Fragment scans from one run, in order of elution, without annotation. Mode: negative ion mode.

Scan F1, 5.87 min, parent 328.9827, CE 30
{"peaks": [[59.014,100],[141.017,77],[164.977,13],[204.919,14],[206.934,40],[222.920,15],[288.882,25]]}

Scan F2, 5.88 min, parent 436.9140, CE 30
{"peaks": [[188.938,10],[228.934,87],[270.943,46],[272.906,21],[310.932,100]]}

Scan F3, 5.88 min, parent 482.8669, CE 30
{"peaks": [[59.016,3],[141.020,8],[179.055,2],[294.902,8],[341.111,16],[400.864,100]]}

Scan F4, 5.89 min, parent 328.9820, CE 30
{"peaks": [[59.015,54],[141.017,100],[164.980,5],[206.940,3],[246.984,9],[288.884,4],[288.902,4]]}

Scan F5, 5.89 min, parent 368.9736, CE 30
{"peaks": [[59.015,27],[99.006,4],[141.014,25],[164.972,7],[186.952,18],[188.933,8],[204.969,100],[246.978,27]]}

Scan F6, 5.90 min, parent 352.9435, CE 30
{"peaks": [[188.938,100],[270.945,7]]}

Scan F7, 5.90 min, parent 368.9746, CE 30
{"peaks": [[59.014,21],[141.017,9],[186.959,4],[204.970,100],[246.981,4]]}

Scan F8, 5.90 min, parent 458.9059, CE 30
{"peaks": [[294.902,100],[376.904,20]]}

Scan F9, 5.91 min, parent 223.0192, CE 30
{"peaks": [[59.015,100]]}

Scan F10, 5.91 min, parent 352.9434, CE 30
{"peaks": [[188.939,100],[270.940,6]]}

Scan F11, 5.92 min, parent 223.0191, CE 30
{"peaks": [[59.015,100]]}

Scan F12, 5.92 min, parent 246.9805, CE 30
{"peaks": [[59.014,100],[141.014,2]]}

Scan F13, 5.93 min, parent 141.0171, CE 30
{"peaks": [[59.016,100]]}

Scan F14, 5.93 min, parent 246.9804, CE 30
{"peaks": [[59.014,100]]}

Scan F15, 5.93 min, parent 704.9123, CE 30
{"peaks": [[141.014,10],[376.910,5],[458.909,46],[540.910,100],[622.916,20],[642.830,3]]}

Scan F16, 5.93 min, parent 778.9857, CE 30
{"peaks": [[141.017,5],[246.975,4],[286.978,6],[328.987,13],[368.971,9],[410.980,74],[450.971,45],[492.986,31],[532.981,100],[574.993,5],[598.944,5],[614.986,66],[656.986,5],[696.987,14]]}

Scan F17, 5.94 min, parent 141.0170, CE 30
{"peaks": [[59.016,100]]}

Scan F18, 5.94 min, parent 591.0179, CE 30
{"peaks": [[59.014,6],[141.017,100],[181.008,2],[223.021,27],[246.981,3],[263.015,16],[263.033,2],[305.019,21],[328.980,6],[345.013,18],[410.980,2]]}

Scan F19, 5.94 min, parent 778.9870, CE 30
{"peaks": [[141.016,5],[328.982,19],[368.970,22],[410.987,81],[450.973,33],[450.993,6],[492.988,36],[532.979,100],[574.986,9],[574.998,8],[596.989,8],[614.956,10],[614.985,65],[696.991,19]]}

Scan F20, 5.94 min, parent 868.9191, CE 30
{"peaks": [[59.013,2],[141.015,11],[458.920,2],[540.917,10],[622.902,28],[622.928,16],[704.913,100],[704.998,3],[786.869,3],[786.914,47],[786.951,26],[806.860,4],[868.920,7]]}

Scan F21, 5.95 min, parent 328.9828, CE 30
{"peaks": [[59.016,65],[141.018,100],[164.979,8],[246.980,6]]}

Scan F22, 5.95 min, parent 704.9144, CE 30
{"peaks": [[141.016,11],[305.021,3],[376.903,4],[458.905,32],[540.909,100],[622.908,10],[622.930,3]]}

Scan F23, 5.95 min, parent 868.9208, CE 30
{"peaks": [[59.014,3],[141.016,36],[540.900,13],[540.921,4],[622.916,51],[704.914,100],[786.872,3],[786.911,44],[786.936,23],[868.932,6]]}

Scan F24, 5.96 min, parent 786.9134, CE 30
{"peaks": [[141.015,18],[376.908,4],[387.025,3],[458.903,8],[540.909,47],[622.915,100],[622.964,2],[704.914,26],[704.957,2]]}

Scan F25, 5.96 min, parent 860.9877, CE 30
{"peaks": [[141.019,4],[410.979,14],[450.977,7],[492.988,7],[532.982,50],[574.985,14],[614.983,100],[656.986,8],[696.980,56],[778.987,10]]}

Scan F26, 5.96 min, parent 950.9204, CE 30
{"peaks": [[141.014,32],[540.899,6],[622.910,13],[622.939,4],[704.870,3],[704.914,27],[704.968,5],[786.927,98],[786.991,5],[868.922,100],[950.928,22]]}

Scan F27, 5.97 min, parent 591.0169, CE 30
{"peaks": [[141.016,100],[181.006,3],[223.019,35],[263.010,24],[305.020,16],[326.996,3],[345.007,22],[427.005,5]]}

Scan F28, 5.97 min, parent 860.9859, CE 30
{"peaks": [[305.023,6],[410.979,16],[450.979,9],[492.978,10],[532.981,42],[574.981,11],[575.006,8],[596.971,5],[614.980,100],[656.997,14],[696.959,17],[696.985,61],[738.989,5],[778.990,13]]}

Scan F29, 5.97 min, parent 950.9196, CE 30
{"peaks": [[141.016,43],[142.020,4],[458.895,2],[622.924,16],[704.860,3],[704.907,40],[704.970,3],[786.867,3],[786.929,100],[787.266,3],[868.880,21],[868.923,98],[950.924,16]]}

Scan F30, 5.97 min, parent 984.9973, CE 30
{"peaks": [[141.016,3],[410.982,4],[492.987,7],[574.988,21],[656.992,53],[738.992,100],[821.001,64],[903.006,20]]}

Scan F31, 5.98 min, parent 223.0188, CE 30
{"peaks": [[59.016,100]]}

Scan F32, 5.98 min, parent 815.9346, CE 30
{"peaks": [[59.013,6],[141.016,100],[223.019,5],[305.022,6],[469.022,4],[487.977,2],[752.850,8]]}

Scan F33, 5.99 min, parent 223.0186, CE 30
{"peaks": [[59.016,100]]}

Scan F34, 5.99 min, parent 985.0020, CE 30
{"peaks": [[410.982,5],[492.988,6],[574.988,26],[656.993,63],[738.999,100],[821.003,78],[902.996,15]]}

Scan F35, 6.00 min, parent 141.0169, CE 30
{"peaks": [[59.016,100]]}

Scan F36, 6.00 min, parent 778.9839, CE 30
{"peaks": [[246.980,2],[328.982,16],[368.973,19],[410.983,70],[434.931,2],[450.976,45],[492.986,20],[532.980,100],[574.992,12],[598.953,3],[614.984,83],[696.984,15]]}

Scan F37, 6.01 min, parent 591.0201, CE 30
{"peaks": [[59.014,2],[141.016,100],[181.010,3],[223.019,48],[263.012,25],[305.020,21],[328.985,3],[345.014,26],[387.020,3],[427.023,3]]}

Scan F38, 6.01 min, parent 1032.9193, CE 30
{"peaks": [[59.015,3],[141.016,32],[223.022,3],[540.903,4],[622.906,5],[704.904,5],[704.924,5],[786.880,7],[786.921,26],[868.921,67],[909.936,9],[950.926,100],[991.924,3],[1032.904,11]]}

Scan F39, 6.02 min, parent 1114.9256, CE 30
{"peaks": [[141.016,16],[305.025,4],[622.912,4],[704.918,4],[868.887,5],[868.928,21],[902.971,4],[950.924,45],[950.982,6],[991.928,11],[1032.930,100],[1033.376,5],[1073.925,12],[1114.927,44]]}

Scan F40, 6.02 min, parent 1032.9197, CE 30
{"peaks": [[141.019,20],[223.018,4],[305.025,3],[622.890,3],[680.961,3],[704.915,5],[786.871,2],[786.918,23],[868.919,74],[909.927,7],[950.923,100],[1032.928,17]]}

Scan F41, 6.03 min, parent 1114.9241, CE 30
{"peaks": [[141.017,25],[786.909,5],[786.939,6],[868.926,26],[950.921,66],[991.905,5],[991.939,10],[1032.872,4],[1032.930,100],[1033.004,11],[1033.420,5],[1073.907,4],[1073.941,7],[1114.921,32]]}

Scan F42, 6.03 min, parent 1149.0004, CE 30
{"peaks": [[141.017,3],[387.014,3],[574.991,7],[656.993,8],[739.003,19],[821.007,66],[903.009,100],[984.935,4],[985.010,98],[1066.937,2],[1067.014,24]]}

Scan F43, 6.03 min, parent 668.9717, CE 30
{"peaks": [[59.014,22],[141.017,100],[223.022,3],[362.974,3],[410.978,3],[444.966,5],[540.909,6],[598.948,4],[622.917,33]]}

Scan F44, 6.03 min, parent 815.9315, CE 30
{"peaks": [[59.014,12],[141.015,100],[752.807,4]]}

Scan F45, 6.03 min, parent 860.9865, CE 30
{"peaks": [[141.017,6],[328.982,4],[368.967,7],[410.988,25],[450.973,10],[492.987,15],[532.978,37],[574.987,16],[575.010,2],[614.983,100],[656.993,9],[696.989,54],[778.980,14]]}

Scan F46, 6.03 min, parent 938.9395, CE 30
{"peaks": [[59.014,8],[141.017,100],[142.020,5],[223.014,9],[305.016,5],[529.037,5],[693.050,6],[794.968,10],[816.942,7],[834.862,7]]}

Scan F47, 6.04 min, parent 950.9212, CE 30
{"peaks": [[59.015,5],[141.017,36],[305.026,3],[540.912,5],[622.928,16],[704.912,40],[786.922,79],[868.916,100],[868.954,17],[868.982,8],[950.918,5]]}

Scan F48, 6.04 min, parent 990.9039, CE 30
{"peaks": [[141.017,88],[744.884,29],[786.914,18],[802.971,25],[826.873,34],[826.897,57],[826.916,67],[868.911,32],[868.939,26],[884.966,32],[908.890,100],[908.929,92],[908.957,41],[990.914,34]]}

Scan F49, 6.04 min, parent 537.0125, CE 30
{"peaks": [[59.014,17],[127.002,29],[141.018,100],[209.001,16],[223.016,7],[305.030,17],[398.884,5],[416.884,12],[440.870,5],[458.923,18],[482.874,13],[498.903,38],[522.878,8],[522.902,11]]}

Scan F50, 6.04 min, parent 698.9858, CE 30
{"peaks": [[59.016,10],[141.015,100],[328.986,9],[330.989,8],[410.998,8],[412.988,5],[434.954,6],[452.973,7],[534.982,7],[622.902,11],[638.941,7],[680.958,12],[681.943,8],[681.966,8]]}

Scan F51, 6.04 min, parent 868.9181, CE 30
{"peaks": [[59.015,3],[141.015,17],[540.906,9],[622.911,27],[704.920,100],[704.982,2],[786.910,30],[786.935,23],[799.190,2],[868.927,4]]}

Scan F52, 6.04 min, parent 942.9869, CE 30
{"peaks": [[141.018,38],[450.974,8],[532.977,13],[575.002,7],[614.980,36],[656.986,20],[657.008,10],[680.938,12],[696.950,7],[696.984,100],[762.947,21],[778.988,81],[820.996,9],[861.006,22]]}

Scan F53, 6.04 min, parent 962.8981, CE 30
{"peaks": [[141.017,100],[223.015,25],[305.006,8],[307.027,8],[470.991,13],[471.032,19],[553.008,10],[635.004,45],[716.995,30],[717.028,8],[798.971,17],[798.996,13],[818.920,13],[839.925,39]]}

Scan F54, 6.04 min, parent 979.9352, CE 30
{"peaks": [[141.017,100],[223.018,13],[815.991,7]]}

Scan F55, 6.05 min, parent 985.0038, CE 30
{"peaks": [[141.014,3],[410.971,2],[410.987,3],[492.990,5],[574.991,16],[656.991,47],[736.657,3],[738.997,100],[821.004,80],[821.073,2],[892.878,3],[903.006,10],[903.036,3]]}

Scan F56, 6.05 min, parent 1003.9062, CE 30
{"peaks": [[50.979,13],[59.018,16],[141.015,100],[838.919,22],[921.921,58]]}

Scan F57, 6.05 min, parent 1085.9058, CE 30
{"peaks": [[50.985,15],[141.014,89],[962.879,16],[1003.979,49],[1044.886,100],[1044.943,50]]}

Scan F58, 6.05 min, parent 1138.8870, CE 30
{"peaks": [[141.014,10],[810.880,9],[892.893,15],[974.837,5],[974.867,7],[974.904,10],[974.935,5],[1056.892,100],[1097.898,25],[1098.396,4],[1138.882,49]]}

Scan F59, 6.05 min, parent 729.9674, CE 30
{"peaks": [[59.018,15],[141.016,100],[482.880,42],[564.866,45],[565.888,23],[647.877,10]]}

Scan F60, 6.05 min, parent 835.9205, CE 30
{"peaks": [[59.014,13],[141.016,100],[671.984,7],[753.851,22]]}

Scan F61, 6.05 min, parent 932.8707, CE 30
{"peaks": [[59.013,12],[141.016,44],[142.024,6],[768.835,26],[768.882,60],[810.882,10],[826.911,29],[826.928,10],[850.864,100],[850.898,34],[932.858,36]]}

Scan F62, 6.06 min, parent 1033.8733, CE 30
{"peaks": [[141.017,34],[223.028,18],[787.929,44],[869.906,55],[869.924,12],[869.975,12],[951.874,24],[951.948,100],[962.925,24]]}

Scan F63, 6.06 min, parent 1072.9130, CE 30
{"peaks": [[141.017,15],[744.917,29],[826.889,12],[826.919,33],[908.900,54],[908.939,61],[950.895,52],[950.926,72],[990.900,37],[990.936,100],[1072.906,52]]}

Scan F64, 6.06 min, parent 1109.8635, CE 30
{"peaks": [[141.017,100],[1027.875,49],[1027.919,49]]}

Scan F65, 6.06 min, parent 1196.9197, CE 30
{"peaks": [[141.016,18],[950.934,20],[1032.920,92],[1032.989,24],[1114.918,100],[1114.974,9],[1134.918,3],[1196.925,69]]}

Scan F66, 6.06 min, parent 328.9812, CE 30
{"peaks": [[59.015,56],[141.018,100],[164.979,9],[246.981,4]]}

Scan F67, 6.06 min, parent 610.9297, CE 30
{"peaks": [[59.015,22],[141.015,100],[201.022,8],[201.035,6],[283.023,38],[283.047,10],[384.948,31],[466.952,78]]}

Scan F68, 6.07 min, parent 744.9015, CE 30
{"peaks": [[141.017,9],[474.946,26],[498.900,20],[516.953,15],[518.998,19],[540.920,22],[556.930,55],[556.959,33],[580.903,100],[580.935,21],[600.952,11],[638.938,18],[662.901,35],[662.921,12]]}

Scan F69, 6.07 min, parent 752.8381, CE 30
{"peaks": [[59.016,4],[141.016,14],[506.839,22],[588.836,100],[670.834,73],[670.856,25],[670.878,16],[752.839,8]]}

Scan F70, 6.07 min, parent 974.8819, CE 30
{"peaks": [[728.889,21],[810.870,5],[892.871,100],[912.818,23],[974.875,6]]}

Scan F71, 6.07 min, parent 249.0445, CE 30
{"peaks": [[59.014,100],[99.009,5],[167.049,5]]}

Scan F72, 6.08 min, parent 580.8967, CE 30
{"peaks": [[141.014,11],[310.935,11],[334.894,41],[334.917,5],[352.941,13],[354.994,5],[355.008,5],[376.905,16],[392.939,93],[398.888,18],[416.890,100],[474.903,10],[480.892,29],[498.900,11]]}

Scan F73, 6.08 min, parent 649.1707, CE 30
{"peaks": [[141.023,2],[400.863,10],[402.877,7],[440.857,7],[482.887,7],[484.889,2],[485.090,2],[522.857,21],[566.855,7],[566.935,1],[649.174,100]]}

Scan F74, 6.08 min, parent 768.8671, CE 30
{"peaks": [[141.017,7],[522.858,28],[542.919,35],[580.897,22],[604.866,100],[662.856,16],[662.919,62],[686.861,71]]}

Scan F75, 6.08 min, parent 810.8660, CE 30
{"peaks": [[141.017,22],[482.865,5],[564.868,33],[646.857,56],[646.914,26],[728.874,100],[748.778,19]]}

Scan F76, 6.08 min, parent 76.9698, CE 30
{"peaks": [[59.968,100],[76.972,67]]}

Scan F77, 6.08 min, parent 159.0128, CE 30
{"peaks": [[59.013,100]]}

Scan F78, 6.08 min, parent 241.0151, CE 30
{"peaks": [[59.015,100],[114.969,32],[115.017,36],[141.009,9],[158.962,45],[159.017,7]]}

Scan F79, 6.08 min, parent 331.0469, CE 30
{"peaks": [[59.014,100],[99.007,10],[141.015,16],[143.035,2],[166.944,5],[167.043,28],[186.958,10],[204.969,80],[246.973,6],[248.974,4]]}

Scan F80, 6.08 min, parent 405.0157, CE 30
{"peaks": [[59.013,9],[59.019,2],[60.994,3],[114.968,3],[141.021,27],[158.958,16],[159.016,100],[240.961,46],[241.016,25],[245.050,2],[294.905,2],[400.856,9]]}

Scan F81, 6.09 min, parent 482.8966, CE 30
{"peaks": [[294.900,3],[400.866,100]]}

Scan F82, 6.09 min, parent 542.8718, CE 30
{"peaks": [[141.014,6],[294.889,11],[334.891,100],[376.905,22],[377.909,5],[378.868,16],[378.973,22],[398.885,66],[416.896,79],[460.959,17],[480.813,8],[480.865,4],[480.887,4],[498.904,21]]}

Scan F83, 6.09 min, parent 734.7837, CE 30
{"peaks": [[628.829,10],[652.779,100]]}

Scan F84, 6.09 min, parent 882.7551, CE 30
{"peaks": [[141.023,8],[800.699,12],[800.721,38],[800.765,100],[882.758,69]]}

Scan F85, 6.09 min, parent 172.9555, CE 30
{"peaks": [[76.968,7],[136.936,100],[154.951,2],[154.961,2]]}

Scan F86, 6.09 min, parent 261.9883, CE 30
{"peaks": [[74.024,100]]}

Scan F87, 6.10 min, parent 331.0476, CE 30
{"peaks": [[59.014,96],[99.004,8],[141.016,12],[166.944,4],[167.040,20],[167.052,9],[186.957,8],[186.974,3],[204.968,100],[246.977,4],[248.952,4],[248.969,7]]}

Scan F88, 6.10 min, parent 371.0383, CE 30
{"peaks": [[59.011,6],[100.970,4],[167.042,24],[182.920,15],[206.931,100],[206.948,32],[228.932,6],[288.882,75]]}

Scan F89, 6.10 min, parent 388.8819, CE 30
{"peaks": [[59.015,15],[141.016,100],[224.986,3],[246.974,3]]}

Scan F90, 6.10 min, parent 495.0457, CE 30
{"peaks": [[141.011,5],[204.968,42],[246.981,51],[248.948,4],[249.042,14],[286.970,100],[328.976,4],[330.951,2],[368.967,11],[388.885,18]]}

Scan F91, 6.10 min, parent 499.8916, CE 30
{"peaks": [[229.947,40],[310.943,70],[356.006,100]]}

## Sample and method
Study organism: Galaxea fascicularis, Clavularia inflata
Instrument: ABI Sciex 6600 TripleTOF
Preparation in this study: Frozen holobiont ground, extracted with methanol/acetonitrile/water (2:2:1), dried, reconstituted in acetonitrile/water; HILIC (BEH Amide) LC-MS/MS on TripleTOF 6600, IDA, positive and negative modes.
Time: 72 h
Material: whole coral holobiont
Method: HILIC, negative mode
Treatment: heat stress (33 °C)
Study: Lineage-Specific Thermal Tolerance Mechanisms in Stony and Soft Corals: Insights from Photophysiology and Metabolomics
